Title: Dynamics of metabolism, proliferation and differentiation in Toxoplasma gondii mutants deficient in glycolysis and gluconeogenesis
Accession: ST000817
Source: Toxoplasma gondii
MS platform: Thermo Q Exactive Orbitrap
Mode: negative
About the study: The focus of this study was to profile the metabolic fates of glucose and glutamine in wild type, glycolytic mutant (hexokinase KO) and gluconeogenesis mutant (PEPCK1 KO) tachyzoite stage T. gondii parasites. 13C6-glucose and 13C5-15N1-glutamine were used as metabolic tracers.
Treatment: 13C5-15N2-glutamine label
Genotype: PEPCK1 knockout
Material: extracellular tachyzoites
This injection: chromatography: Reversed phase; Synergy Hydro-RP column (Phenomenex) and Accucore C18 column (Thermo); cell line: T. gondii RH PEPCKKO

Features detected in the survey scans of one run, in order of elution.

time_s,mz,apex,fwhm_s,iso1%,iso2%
802,504.268,1.3e5,6,-,-
803,145.941,7.9e4,67,-,-
803,420.251,1.3e5,5,-,-
803,488.239,1.1e5,5,-,-
803,642.258,6.0e4,5,-,-
803,648.275,1.2e5,5,-,-
803,570.259,1.2e5,5,-,-
804,355.177,9.2e4,5,-,-
804,638.246,6.0e4,4,-,-
806,185.118,3.0e5,326,-,-
806,169.050,2.8e5,295,-,-
806,167.034,1.3e5,284,-,-
806,112.998,8.9e4,6,-,-
806,514.894,6.4e4,12,-,-
806,637.262,1.1e5,5,-,-
806,358.861,6.3e4,7,-,-
807,287.223,1.5e5,5,-,-
807,283.134,3.5e5,5,24,-
807,570.278,2.3e5,5,-,-
807,498.264,8.9e4,4,-,-
807,156.876,6.1e4,8,-,-
808,424.248,1.3e5,5,-,-
808,422.159,3.3e5,4,-,-
808,448.175,2.0e5,5,-,-
808,494.970,1.8e5,13,-,-
808,305.118,9.4e4,5,-,-
809,444.162,7.4e4,6,-,-
809,499.172,3.5e5,5,25,-
809,470.196,2.3e5,4,29,-
809,424.156,9.6e4,5,-,-
809,415.318,6.5e4,6,-,-
810,294.953,9.5e4,60,-,-
811,227.082,1.7e5,8,-,-
811,115.039,2.1e5,334,-,-
811,226.801,1.1e5,16,-,-
811,227.793,1.0e5,6,-,-
811,260.916,8.7e4,47,-,-
811,205.050,6.2e4,6,-,-
811,327.181,6.1e4,9,-,-
811,175.060,6.0e4,5,-,-
811,485.183,1.2e5,4,-,-
812,191.946,1.2e5,62,-,-
812,285.117,8.5e4,17,-,-
812,185.845,6.3e4,10,-,-
812,112.998,6.8e4,3,-,-
813,234.912,1.1e5,59,-,-
813,372.902,1.8e5,53,-,-
813,368.890,1.7e5,63,-,-
813,436.878,8.3e4,61,-,-
813,308.916,7.2e4,22,-,-
813,524.850,6.1e4,11,-,-
814,494.253,2.6e5,7,28,-
814,194.082,1.9e5,5,-,-
815,154.898,1.3e5,56,-,-
815,238.072,7.9e4,5,-,-
817,472.158,6.8e4,3,-,-
817,518.164,1.4e5,4,36,-
817,586.152,1.5e5,4,35,-
817,112.998,8.6e4,30,-,-
818,508.136,1.6e5,5,39,46
818,117.055,1.5e5,352,-,-
818,586.316,6.3e4,6,-,-
818,518.251,1.0e5,4,-,-
818,150.946,8.3e4,59,-,-
819,101.023,1.1e5,99,-,-
819,502.271,2.1e5,5,-,-
820,290.874,7.3e4,18,-,-
820,504.269,6.9e4,6,-,-
821,580.288,1.6e5,6,-,-
821,154.062,9.3e4,5,-,-
821,665.026,8.4e4,7,-,-
821,503.275,6.5e4,4,-,-
821,514.306,6.1e4,6,-,-
821,308.120,6.8e4,4,-,-
821,375.104,7.1e4,6,-,-
822,324.107,1.0e5,4,-,-
822,485.182,8.3e4,5,-,-
823,215.868,6.3e4,35,-,-
823,287.223,1.2e5,4,-,-
823,328.904,8.4e4,52,-,-
823,341.179,7.3e4,15,-,-
824,244.807,2.2e5,19,-,-
824,201.149,9.6e4,10,-,-
825,128.974,1.1e5,37,-,-
825,119.946,1.0e5,91,-,-
827,213.149,2.1e5,6,-,-
827,383.214,1.2e5,7,-,-
827,299.104,8.3e4,5,-,-
827,393.243,3.5e5,7,-,-
828,256.059,9.1e4,40,-,-
828,377.120,8.7e4,3,-,-
828,309.132,2.7e5,5,18,-
828,394.246,7.2e4,7,-,-
829,150.041,7.2e4,38,-,-
829,183.102,1.4e5,196,-,-
829,219.087,8.6e4,2,-,-
829,359.281,6.3e4,4,-,-
829,292.104,1.7e5,160,-,-
830,607.307,7.4e4,4,-,-
830,530.284,6.3e4,5,-,-
830,271.192,1.9e5,4,-,-
830,539.319,3.3e5,6,21,-
831,606.303,1.9e5,6,-,-
831,528.287,2.1e5,6,-,-
831,533.125,1.8e5,4,39,-
831,457.106,1.2e5,3,-,-
831,419.133,1.0e5,4,-,-
832,178.957,9.5e4,37,-,-
832,465.137,2.4e5,4,34,17
832,594.162,1.3e5,3,56,-
832,246.805,2.6e5,4,-,-
832,455.109,2.4e5,4,31,-
832,267.124,7.7e4,5,-,-
832,662.150,1.5e5,3,32,-
833,584.134,9.3e4,4,46,57
833,429.151,7.6e4,6,-,-
834,329.153,1.3e5,6,-,-
834,215.009,1.3e5,3,-,-
834,361.164,2.7e5,6,24,-
834,352.243,7.3e4,5,-,-
834,476.184,7.7e4,3,-,-
835,285.150,8.2e4,5,-,-
835,172.940,7.4e4,21,-,-
835,486.213,1.2e5,5,-,-
835,351.135,6.8e4,9,-,-
835,377.120,6.5e4,3,-,-
836,408.196,1.6e5,5,-,-
836,647.272,7.5e4,5,-,-
836,205.050,5.9e4,6,-,-
836,289.129,8.6e4,1,-,-
836,205.071,6.6e4,10,-,-
837,307.138,6.6e4,6,-,-
838,121.028,3.0e5,243,-,-
838,163.039,1.1e5,136,-,-
838,129.975,1.6e5,102,-,-
838,229.108,7.5e4,3,-,-
838,295.137,2.5e5,80,-,-
840,249.149,1.3e5,5,-,-
841,209.081,6.0e4,22,-,-
841,224.092,8.2e4,4,-,-
841,144.066,9.3e4,14,-,-
841,191.034,9.0e4,20,-,-
842,141.018,1.4e5,90,-,-
842,195.066,1.2e5,34,-,-
842,421.284,9.1e4,4,-,-
842,465.137,9.1e4,5,-,-
842,177.018,8.1e4,63,-,-
842,341.234,6.4e4,10,-,-
842,173.045,6.3e4,28,-,-
842,485.182,3.2e5,4,27,-
843,383.242,9.2e4,4,-,-
844,397.158,1.6e5,3,-,-
844,606.304,1.1e5,6,33,-
844,308.075,1.7e5,4,-,-
844,215.165,1.3e5,8,-,-
844,389.173,6.3e4,2,-,-
844,361.999,6.2e4,6,-,-
845,528.287,1.2e5,6,-,-
845,193.050,6.7e4,33,-,-
845,509.289,1.7e5,15,30,-
845,361.181,1.6e5,4,-,-
845,179.055,7.3e4,37,-,-
845,277.060,6.6e4,29,-,-
846,171.027,3.0e5,27,-,-
846,595.290,2.5e5,7,-,-
846,231.931,1.7e5,212,-,-
847,596.294,8.1e4,7,-,-
847,307.155,6.4e4,5,-,-
848,263.165,1.2e5,4,-,-
848,308.916,7.5e4,57,-,-
848,267.107,6.8e4,4,-,-
848,455.242,6.3e4,8,-,-
848,238.931,2.4e5,117,-,-
848,534.238,6.7e4,4,-,-
848,273.092,9.9e4,3,-,-
848,296.890,9.5e4,56,-,-
848,285.114,6.3e4,5,-,-
849,284.141,7.7e4,27,-,-
849,612.254,6.4e4,3,-,-
849,544.267,1.7e5,4,37,-
849,464.315,1.5e5,110,-,-
849,242.082,1.0e5,3,-,-
849,170.089,8.2e4,49,-,-
850,520.269,3.5e5,8,31,-
850,592.267,8.4e4,3,-,-
850,502.285,7.7e4,4,-,-
850,677.248,7.3e4,5,-,-
851,568.267,1.9e5,5,-,-
851,688.280,8.5e4,7,-,-
851,755.265,6.8e4,6,-,-
852,305.118,9.6e4,4,-,-
852,558.238,7.1e4,4,-,-
852,687.277,2.3e5,5,-,-
852,643.290,1.9e5,5,37,-
852,621.296,1.4e5,5,-,-
854,361.181,3.1e5,4,-,-
854,397.158,2.4e5,4,25,29
854,112.998,7.4e4,11,-,-
854,197.154,6.3e4,3,-,-
855,306.919,2.1e5,117,-,-
855,242.148,9.4e4,5,-,-
855,309.133,7.5e4,5,-,-
855,398.266,9.4e4,4,-,-
855,447.257,6.5e4,6,-,-
856,138.859,2.3e5,515,-,-
856,209.045,6.1e4,60,-,-
856,384.936,1.5e5,65,-,-
856,215.032,9.3e4,19,-,-
856,197.045,6.0e4,8,-,-
857,680.319,8.3e4,5,-,-
857,627.406,1.1e5,3,-,-
857,602.303,9.1e4,4,-,-
858,632.319,1.1e5,5,37,-
858,297.207,6.0e4,3,-,-
859,383.242,1.9e5,4,-,-
859,451.230,6.0e4,3,-,-
859,351.231,1.1e5,4,-,-
859,464.279,1.8e5,4,25,-
860,578.303,3.2e5,5,37,43
860,554.303,1.1e5,5,30,37
860,178.948,6.4e4,1,-,-
860,656.319,3.6e5,5,30,-
860,583.290,1.5e5,7,-,-
860,646.290,1.2e5,4,32,-
860,374.907,1.1e5,51,-,-
860,724.307,9.6e4,4,42,-
860,480.970,6.3e4,5,-,-
860,599.321,1.1e5,17,-,-
861,298.887,7.1e4,26,-,-
862,447.300,1.7e5,5,-,-
862,508.269,6.0e4,7,-,-
863,269.064,7.8e4,4,-,-
864,248.803,1.0e5,5,-,-
864,125.023,1.3e5,119,-,-
864,349.215,1.4e5,3,-,-
864,601.313,6.1e4,4,-,-
865,643.290,9.6e4,5,-,-
865,381.226,1.7e5,3,-,-
865,594.282,6.2e4,4,-,-
865,295.228,1.7e5,7,-,-
865,600.308,1.7e5,4,-,-
865,223.134,6.4e4,9,-,-
867,580.267,1.3e5,7,36,-
868,384.268,1.8e5,5,-,-
868,579.307,6.7e4,3,-,-
868,285.207,2.0e5,6,-,-
868,383.328,1.7e5,4,20,-
868,167.070,1.4e5,50,-,-
868,557.099,9.7e4,5,-,-
868,323.133,2.5e5,2,-,-
868,139.039,1.6e5,301,-,-
868,215.075,1.1e5,3,-,-
868,205.071,6.2e4,3,-,-
869,134.046,1.6e5,146,-,-
869,327.181,9.0e4,13,-,-
869,552.332,2.7e5,5,33,-
869,747.519,1.3e5,36,-,-
869,157.011,1.1e5,67,-,-
869,208.097,6.1e4,4,-,-
871,316.257,2.1e5,3,-,-
871,351.231,9.3e4,3,-,-
871,236.105,7.8e4,32,-,-
871,383.242,1.3e5,4,-,-
871,810.529,1.2e5,48,-,-
871,442.895,6.3e4,21,-,-
873,283.153,1.0e5,5,-,-
873,682.335,1.1e5,4,-,-
873,604.319,9.9e4,5,-,-
873,328.119,9.6e4,3,-,-
873,502.295,1.3e5,6,-,-
873,645.305,3.4e5,6,31,-
873,269.064,6.5e4,4,-,-
874,858.679,2.0e5,48,-,-
875,241.181,1.3e5,5,-,-
875,838.483,1.2e5,44,-,-
875,452.923,8.9e4,28,-,-
875,316.948,3.3e5,131,-,-
875,621.111,1.5e5,5,-,-
875,393.172,1.2e5,54,-,-
875,722.507,7.9e4,30,-,-
876,635.127,6.0e4,1,-,-
876,437.268,9.2e4,14,-,-
876,182.874,8.1e4,20,-,-
877,486.287,8.1e4,15,-,-
877,483.274,7.0e4,17,-,-
877,552.274,3.5e5,3,30,-
877,452.279,2.1e5,3,-,-
877,572.301,7.3e4,10,-,-
877,371.245,6.1e4,3,-,-
878,222.077,1.6e5,3,-,-
878,859.690,2.1e5,44,-,-
878,627.406,1.8e5,3,-,-
878,350.982,6.8e4,11,-,-
878,212.999,6.4e4,5,-,-
878,325.104,6.3e4,2,-,-
878,811.532,6.1e4,17,-,-
878,773.534,7.6e4,31,-,-
878,762.466,7.4e4,16,-,-
878,432.973,7.3e4,3,-,-
878,275.114,6.3e4,5,-,-
878,163.003,1.1e5,69,-,-
878,199.133,1.1e5,13,-,-
878,636.350,7.3e4,14,-,-
878,478.979,6.2e4,3,-,-
879,112.998,8.7e4,5,-,-
879,362.942,7.1e4,9,-,-
880,558.334,8.1e4,13,-,-
880,409.344,8.1e4,6,-,-
880,682.334,6.8e4,4,-,-
880,596.262,1.1e5,3,-,-
880,432.240,8.9e4,3,-,-
880,247.810,9.2e4,25,-,-
880,221.082,8.4e4,23,-,-
880,341.234,7.1e4,48,-,-
880,303.145,7.0e4,7,-,-
882,771.497,2.1e5,37,-,-
882,860.694,1.2e5,28,-,-
882,831.660,9.8e4,39,-,-
882,592.184,8.7e4,4,43,-
882,786.527,6.1e4,33,-,-
882,376.965,1.4e5,10,-,-
883,372.971,1.6e5,8,-,-
883,778.561,1.3e5,41,46,-
883,607.233,9.7e4,3,-,-
883,663.481,6.5e4,32,-,-
883,374.968,2.2e5,12,17,-
883,374.328,2.2e5,11,34,-
883,658.335,1.2e5,4,-,-
883,364.939,1.1e5,15,-,-
883,594.379,9.0e4,18,-,-
883,185.045,8.8e4,13,-,-
883,481.258,6.1e4,4,-,-
883,580.318,1.2e5,4,-,-
883,785.515,1.1e5,3,-,-
883,328.119,7.2e4,4,-,-
884,366.936,9.9e4,10,-,-
884,828.455,7.0e4,19,-,-
884,369.207,6.9e4,3,-,-
886,275.114,6.4e4,10,-,-
886,364.299,6.4e4,6,-,-
886,361.181,3.0e5,4,-,-
886,309.207,1.2e5,6,-,-
886,772.503,6.4e4,21,-,-
886,269.176,6.4e4,10,-,-
887,272.129,8.8e4,4,-,-
887,297.206,7.0e4,1,-,-
887,492.311,7.0e4,1,-,-
887,207.102,1.5e5,5,-,-
887,298.247,6.1e4,4,-,-
887,362.184,6.9e4,3,-,-
888,520.267,6.3e4,5,-,-
888,485.283,2.6e5,66,-,-
888,502.295,1.3e5,4,-,-
888,297.206,1.1e5,4,-,-
889,241.108,9.2e4,4,-,-
889,255.160,6.1e4,14,-,-
890,622.309,1.6e5,7,24,-
890,798.437,1.0e5,3,55,-
890,281.248,9.8e4,4,-,-
890,682.257,7.9e4,5,-,-
890,209.081,6.1e4,6,-,-
890,112.998,7.2e4,3,-,-
890,617.377,2.2e5,4,-,-
890,776.455,2.0e5,4,-,-
890,554.289,1.3e5,3,52,-
890,957.595,9.7e4,1,-,-
890,492.311,7.4e4,6,-,-
890,696.395,6.4e4,2,-,-
890,614.269,2.4e5,5,33,-
890,412.229,6.1e4,4,-,-
891,387.207,1.6e5,4,-,-
891,585.293,9.0e4,5,-,-
891,229.108,6.5e4,14,-,-
891,777.458,8.8e4,3,-,-
891,625.336,1.5e5,15,31,-
891,299.223,1.3e5,6,-,-
891,604.241,1.3e5,5,-,-
891,503.342,9.9e4,10,-,-
891,639.277,7.3e4,9,-,-
891,481.333,1.1e5,9,-,-
891,410.926,7.4e4,11,-,-
892,434.250,3.3e5,4,35,-
892,830.593,2.1e5,46,-,-
892,833.611,1.8e5,9,-,-
892,463.226,1.4e5,5,-,-
892,805.580,1.4e5,38,48,-
892,796.512,1.3e5,41,45,-
892,408.929,1.1e5,13,-,-
892,506.156,1.1e5,6,-,-
892,518.183,8.9e4,6,-,-
892,822.578,8.0e4,3,-,-
892,645.305,7.2e4,7,-,-
892,349.233,2.3e5,4,-,-
892,530.302,1.3e5,5,-,-
892,617.377,3.6e5,1,54,51
892,666.417,2.9e5,1,41,-
892,517.186,1.8e5,5,-,-
892,647.406,8.2e4,2,-,-
892,606.298,7.2e4,4,-,-
893,470.179,1.4e5,5,38,-
